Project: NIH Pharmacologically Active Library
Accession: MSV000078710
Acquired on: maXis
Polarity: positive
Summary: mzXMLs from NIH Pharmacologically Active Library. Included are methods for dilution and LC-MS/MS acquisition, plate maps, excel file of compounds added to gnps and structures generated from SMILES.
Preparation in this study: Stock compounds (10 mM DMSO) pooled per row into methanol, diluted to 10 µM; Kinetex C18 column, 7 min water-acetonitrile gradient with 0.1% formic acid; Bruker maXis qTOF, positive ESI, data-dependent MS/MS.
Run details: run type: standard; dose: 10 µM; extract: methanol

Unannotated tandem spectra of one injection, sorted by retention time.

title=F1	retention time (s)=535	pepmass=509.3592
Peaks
(89.9723,555) (112.0461,464) (149.0225,494) (176.1473,424) (213.1121,605) (227.1375,504)
(247.2391,424) (261.2561,424) (272.1613,525) (276.1192,575) (291.1353,464) (334.8180,424)
(359.1285,404) (373.3819,424) (467.3350,636) (495.4959,424) (507.3254,999) (507.4232,414)

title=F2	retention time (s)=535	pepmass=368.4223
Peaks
(105.0685,125) (114.1289,122) (121.0917,128) (129.9932,149) (149.1197,172) (174.1217,128)
(198.8454,125) (199.9612,199) (207.0768,155) (239.0488,169) (250.1551,172) (260.9184,132)
(264.0432,145) (270.2241,152) (284.2874,135) (338.2832,213) (366.2778,132) (368.4242,999)

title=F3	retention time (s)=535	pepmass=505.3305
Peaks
(98.9161,219) (107.0836,139) (185.8888,199) (201.1310,187) (237.1415,191) (251.2361,167)
(299.0264,191) (341.1851,151) (382.8058,167) (384.2403,223) (389.2191,151) (395.2226,203)
(465.3105,147) (476.4320,155) (499.4248,195) (503.3151,362) (503.4369,147) (505.3322,999)

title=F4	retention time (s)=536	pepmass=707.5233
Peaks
(106.0647,51) (107.0719,111) (122.0956,999) (123.0989,71) (362.1883,77) (418.2501,130)
(419.2593,62) (474.3143,265) (475.3112,53) (530.3737,264) (531.3792,86) (586.4396,190)
(629.7410,58) (669.4413,225) (670.4452,133) (705.1522,53) (705.4988,52) (705.5071,58)

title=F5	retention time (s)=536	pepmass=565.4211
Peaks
(105.0662,150) (122.0944,137) (136.9343,133) (184.2096,153) (186.0837,170) (232.2165,133)
(278.0334,173) (300.2520,143) (303.2636,170) (369.9044,146) (371.1879,143) (378.1768,146)
(488.6509,220) (518.1306,146) (524.3607,166) (551.5311,176) (563.3676,999) (565.4254,922)

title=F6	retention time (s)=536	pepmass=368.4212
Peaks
(91.0514,139) (105.0682,148) (108.0763,119) (111.1102,145) (175.1233,129) (175.7824,135)
(176.1468,119) (184.8870,122) (185.0615,155) (185.1211,132) (212.1421,152) (224.1291,132)
(246.1941,158) (251.1470,129) (268.1855,132) (285.2820,129) (320.7102,171) (368.4206,999)

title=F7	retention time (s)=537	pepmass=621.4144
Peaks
(115.0746,93) (125.0504,95) (184.8897,101) (233.2064,132) (243.9444,111) (309.1427,95)
(311.2987,99) (315.0631,181) (317.0576,105) (318.0460,109) (333.0796,103) (336.2498,107)
(349.3092,91) (355.0728,89) (359.1991,91) (399.1446,89) (618.4549,93) (621.4117,999)

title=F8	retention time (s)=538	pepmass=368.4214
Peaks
(46.0445,125) (94.0944,115) (140.0755,113) (160.0836,106) (162.9014,94) (179.9580,98)
(203.1510,96) (224.1530,98) (236.1030,96) (246.1817,110) (251.1376,110) (253.1825,113)
(310.2251,122) (328.0988,101) (354.2594,101) (355.2809,98) (360.9555,103) (368.4246,999)

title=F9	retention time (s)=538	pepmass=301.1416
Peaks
(91.0525,303) (168.0812,500) (170.1026,240) (172.0734,253) (185.1211,999) (198.1180,322)
(199.1314,278) (200.1409,335) (211.0882,303) (212.1016,367) (212.1364,291) (212.2388,835)
(213.1203,379) (240.1706,253) (254.2034,253) (255.1499,411) (266.1522,303) (287.2217,291)

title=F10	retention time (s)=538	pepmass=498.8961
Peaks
(61.0397,380) (90.9754,514) (158.9631,999) (163.0182,390) (173.0042,361) (184.8964,428)
(226.9506,352) (295.0839,428) (322.2055,466) (324.2202,361) (343.2572,447) (400.3544,361)
(414.2122,380) (423.3810,409) (455.3252,361) (458.3883,361) (459.3689,457) (496.4210,419)

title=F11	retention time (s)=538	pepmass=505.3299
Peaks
(111.1144,185) (123.1192,170) (129.9857,231) (171.0618,201) (171.1087,154) (183.0929,158)
(199.1397,177) (239.7472,228) (301.2151,154) (311.1267,158) (322.2591,301) (345.1923,154)
(346.8176,166) (355.2192,174) (398.3378,170) (502.3517,201) (503.4059,162) (505.3312,999)

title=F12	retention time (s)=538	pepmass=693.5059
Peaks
(108.0784,999) (129.9815,626) (189.1344,358) (372.2049,388) (413.2405,373) (486.1287,403)
(488.3387,440) (496.3190,403) (535.3428,410) (623.7267,380) (624.5074,425) (648.4286,388)
(650.3485,462) (652.0779,388) (656.4002,373) (659.4124,395) (661.7912,507) (691.4583,731)

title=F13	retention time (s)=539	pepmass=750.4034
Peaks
(331.1463,47) (387.2061,32) (487.1808,40) (632.4279,34) (653.3153,53) (654.3204,46)
(655.3227,32) (693.3489,219) (694.3540,149) (695.3459,104) (696.3539,50) (709.3775,999)
(710.3846,506) (711.3789,529) (712.3806,227) (713.3874,32)

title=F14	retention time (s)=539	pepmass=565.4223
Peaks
(129.0414,185) (188.1339,150) (196.8207,147) (197.9785,150) (226.9541,319) (227.9505,204)
(271.8617,160) (299.2045,156) (385.2191,175) (454.2342,144) (509.3931,172) (523.3853,166)
(524.4017,144) (532.3259,188) (541.3232,156) (562.3158,214) (563.3790,999) (565.4226,875)

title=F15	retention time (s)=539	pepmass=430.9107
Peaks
(109.0989,380) (121.1023,590) (124.1062,428) (131.0730,428) (158.9619,999) (175.8114,523)
(196.1037,323) (198.1241,523) (226.9471,771) (241.0928,457) (292.1269,419) (337.3018,447)
(342.2180,390) (428.3450,390) (428.3843,428) (428.4251,419) (429.3107,799) (429.3958,504)

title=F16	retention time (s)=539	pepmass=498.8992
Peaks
(109.0980,396) (149.8761,436) (158.9622,999) (160.1113,333) (175.1207,333) (181.1026,333)
(213.1580,341) (226.1929,380) (247.0631,404) (271.1238,373) (336.1732,365) (362.2536,373)
(368.0500,396) (371.2416,365) (387.4333,341) (422.2104,341) (432.3189,436) (497.3780,516)

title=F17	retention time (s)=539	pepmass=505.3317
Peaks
(110.1033,144) (111.1081,128) (167.9986,109) (171.0566,106) (189.1618,106) (234.1679,125)
(288.1399,120) (319.1082,131) (346.3581,120) (368.3709,125) (387.2140,114) (421.2090,133)
(463.2996,158) (467.3766,122) (502.3545,166) (503.3141,196) (503.4254,128) (505.3333,999)

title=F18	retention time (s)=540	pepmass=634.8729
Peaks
(111.0556,484) (122.0944,729) (158.9624,412) (175.1207,380) (185.1103,460) (199.0863,444)
(199.1621,404) (226.9507,999) (229.1090,412) (250.0662,357) (255.2357,404) (283.2601,611)
(396.9684,436) (540.4714,365) (565.4021,389) (600.7283,563) (631.4397,365) (632.5762,365)

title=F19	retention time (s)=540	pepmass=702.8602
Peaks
(122.0941,293) (158.9624,305) (161.1658,187) (162.1350,160) (226.9507,999) (229.1572,163)
(244.1416,213) (250.1607,172) (316.1164,157) (361.1823,163) (457.3022,166) (559.3745,163)
(589.2976,465) (644.3583,264) (645.3681,753) (646.3723,320) (698.4346,193) (701.1147,169)

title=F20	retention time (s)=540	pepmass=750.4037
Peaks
(387.2098,47) (521.2193,47) (631.4269,56) (653.3156,53) (693.3452,178) (694.3494,95)
(695.3434,140) (709.3785,999) (710.3803,524) (711.3778,523) (712.3816,222) (713.3818,33)

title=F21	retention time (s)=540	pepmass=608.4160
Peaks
(147.0625,398) (149.0445,223) (221.0836,450) (222.0844,178) (239.0897,517) (266.9964,502)
(267.9951,230) (281.0465,446) (282.0483,166) (285.0028,286) (287.0027,175) (299.0592,344)
(300.0621,283) (355.0689,361) (356.0667,397) (400.9817,192) (418.9933,250) (608.4136,999)

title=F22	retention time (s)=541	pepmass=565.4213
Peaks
(90.9734,160) (109.0971,172) (113.0507,148) (121.0999,148) (158.9635,278) (170.0633,169)
(183.2084,178) (200.1405,148) (201.1639,139) (226.9499,395) (266.7267,139) (288.2070,142)
(347.2285,157) (387.2328,166) (473.3745,139) (525.4086,196) (563.3673,721) (565.4133,999)

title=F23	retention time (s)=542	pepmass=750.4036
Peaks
(209.1332,36) (271.0824,37) (447.1487,38) (487.1743,43) (488.1834,39) (631.4258,53)
(653.3143,54) (654.3206,36) (655.3057,37) (693.3481,285) (694.3442,144) (695.3426,157)
(696.3466,58) (709.3787,999) (710.3822,504) (711.3751,485) (712.3837,230) (713.3844,79)

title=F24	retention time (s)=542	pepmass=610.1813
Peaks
(147.0655,706) (149.0454,377) (150.0442,296) (221.0819,398) (239.0944,685) (266.9972,999)
(281.0501,834) (282.0536,361) (283.0388,333) (285.0064,759) (286.0083,526) (299.0623,486)
(300.0611,476) (301.0484,367) (355.0694,949) (356.0720,753) (417.0268,302) (608.4146,320)

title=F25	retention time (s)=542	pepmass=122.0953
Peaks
(92.0514,152) (102.0159,106) (106.0643,999) (107.0699,569) (118.0615,84) (122.0932,381)

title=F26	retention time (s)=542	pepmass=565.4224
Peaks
(109.0800,149) (129.0525,136) (158.9617,581) (171.0642,130) (177.1597,115) (184.8934,120)
(193.1407,141) (226.9480,545) (269.1541,141) (279.1559,125) (521.3592,120) (523.3814,344)
(525.4070,164) (536.2450,133) (547.4106,136) (563.3725,999) (563.8926,136) (565.4208,811)

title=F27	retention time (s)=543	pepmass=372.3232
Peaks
(145.9712,263) (210.1087,209) (211.1226,329) (229.8021,236) (231.1508,274) (246.1846,230)
(258.1852,335) (267.2699,225) (272.2389,236) (286.2135,230) (326.2333,269) (342.2801,214)
(354.2701,296) (356.2813,214) (370.1833,214) (370.2618,220) (370.3289,263) (372.3240,999)

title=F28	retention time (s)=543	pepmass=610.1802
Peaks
(147.0662,346) (149.0428,737) (221.0832,685) (222.0822,363) (225.0401,328) (239.0913,454)
(266.9995,938) (281.0502,861) (285.0082,899) (286.0067,405) (299.0624,629) (300.0656,381)
(344.9726,358) (355.0694,999) (356.0683,381) (400.9813,402) (418.9912,379) (420.0032,297)

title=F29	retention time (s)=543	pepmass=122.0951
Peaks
(92.0454,165) (93.0545,147) (95.1320,140) (106.0644,715) (107.0717,999) (107.8467,42)
(108.0866,67) (108.1052,77) (109.0697,91) (110.0008,32) (120.0901,144) (122.0963,266)

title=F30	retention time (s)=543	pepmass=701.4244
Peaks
(158.9638,567) (177.1704,140) (202.2017,135) (226.9474,999) (244.1419,210) (294.9331,145)
(341.0955,168) (430.9186,160) (439.1781,140) (498.9158,140) (589.3057,173) (602.3044,184)
(644.3627,292) (645.3593,510) (646.3624,176) (698.4811,191) (699.4580,150) (701.4286,437)
